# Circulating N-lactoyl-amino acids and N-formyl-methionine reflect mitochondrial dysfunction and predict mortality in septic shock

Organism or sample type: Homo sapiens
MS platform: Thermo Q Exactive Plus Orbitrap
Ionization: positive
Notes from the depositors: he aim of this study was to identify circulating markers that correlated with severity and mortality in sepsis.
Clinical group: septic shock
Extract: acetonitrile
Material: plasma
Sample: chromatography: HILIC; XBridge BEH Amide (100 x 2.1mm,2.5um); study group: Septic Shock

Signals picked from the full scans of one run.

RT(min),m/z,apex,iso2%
4.60,742.162,1.5e5,-
4.60,677.110,1.5e5,-
4.60,786.126,1.1e5,-
4.60,455.981,1.1e5,-
4.60,184.528,1.0e5,-
4.60,352.053,8.7e4,-
4.60,674.147,8.0e4,-
4.62,396.043,9.5e5,-
4.62,743.176,9.2e5,-
4.62,491.114,6.0e5,-
4.62,898.150,5.6e5,-
4.62,503.615,5.3e5,-
4.62,118.128,4.4e5,-
4.62,983.239,4.1e5,-
4.62,125.004,3.4e5,-
4.62,126.012,2.5e5,-
4.62,156.022,2.4e5,-
4.62,258.024,2.4e5,-
4.62,324.058,2.3e5,-
4.62,227.005,2.0e5,-
4.62,167.027,1.9e5,-
4.62,532.093,1.7e5,-
4.62,920.130,1.7e5,-
4.62,243.066,1.4e5,-
4.62,772.656,1.4e5,-
4.62,773.656,1.3e5,-
4.62,675.161,1.2e5,-
4.62,73.076,1.1e5,-
4.62,183.033,9.9e4,-
4.62,85.089,6.9e4,-
4.62,579.043,5.8e4,-
4.64,273.121,1.1e6,-
4.64,249.181,7.4e5,-
4.64,598.211,5.8e5,-
4.64,260.149,4.4e5,-
4.64,275.197,3.1e5,-
4.64,334.159,2.8e5,-
4.64,338.236,2.6e5,-
4.64,271.163,2.6e5,-
4.64,732.185,2.0e5,-
4.64,525.096,1.7e5,-
4.64,335.218,1.6e5,-
4.64,471.560,1.4e5,-
4.64,533.093,1.3e5,-
4.64,585.116,1.1e5,-
4.64,246.134,1.1e5,-
4.64,329.005,6.8e4,-
4.64,279.159,6.5e4,-
4.64,485.123,5.2e4,-
4.66,156.042,1.3e6,-
4.66,440.007,6.0e5,-
4.66,309.178,5.7e5,-
4.66,328.139,5.3e5,-
4.66,317.207,3.4e5,-
4.66,152.071,2.3e5,-
4.66,144.159,2.1e5,-
4.66,182.058,1.7e5,-
4.66,167.087,1.5e5,-
4.66,562.321,1.2e5,-
4.66,562.075,1.1e5,-
4.66,158.040,9.5e4,-
4.66,212.091,6.8e4,-
4.68,189.069,1.8e5,-
4.68,203.150,1.5e5,-
4.68,118.789,8.4e4,-
4.68,117.390,8.2e4,-
4.68,567.278,7.4e4,-
4.70,156.077,9.4e5,-
4.70,350.121,3.2e5,-
4.70,605.624,2.7e5,-
4.70,118.096,2.5e5,-
4.70,205.155,2.1e5,-
4.70,356.141,1.8e5,-
4.70,245.948,1.2e5,-
4.70,201.044,7.0e4,-
4.72,708.135,4.7e5,-
4.72,179.089,1.9e5,-
4.72,70.065,7.1e4,-
4.72,623.046,6.5e4,-
4.74,177.134,8.3e5,-
4.74,233.063,4.7e5,-
4.74,427.024,3.3e5,-
4.74,408.098,1.5e5,-
4.76,175.108,1.2e6,-
4.76,204.063,1.0e6,-
4.76,402.077,8.3e5,-
4.76,244.079,7.8e5,-
4.76,104.111,7.3e5,-
4.76,119.084,6.5e5,-
4.76,258.109,5.6e5,-
4.76,293.057,5.2e5,-
4.76,226.045,5.0e5,-
4.76,228.010,4.8e5,-
4.76,126.066,4.5e5,-
4.76,417.161,3.7e5,-
4.76,105.104,3.6e5,-
4.76,251.196,3.4e5,-
4.76,307.026,3.3e5,-
4.76,433.031,3.0e5,-
4.76,271.075,3.0e5,-
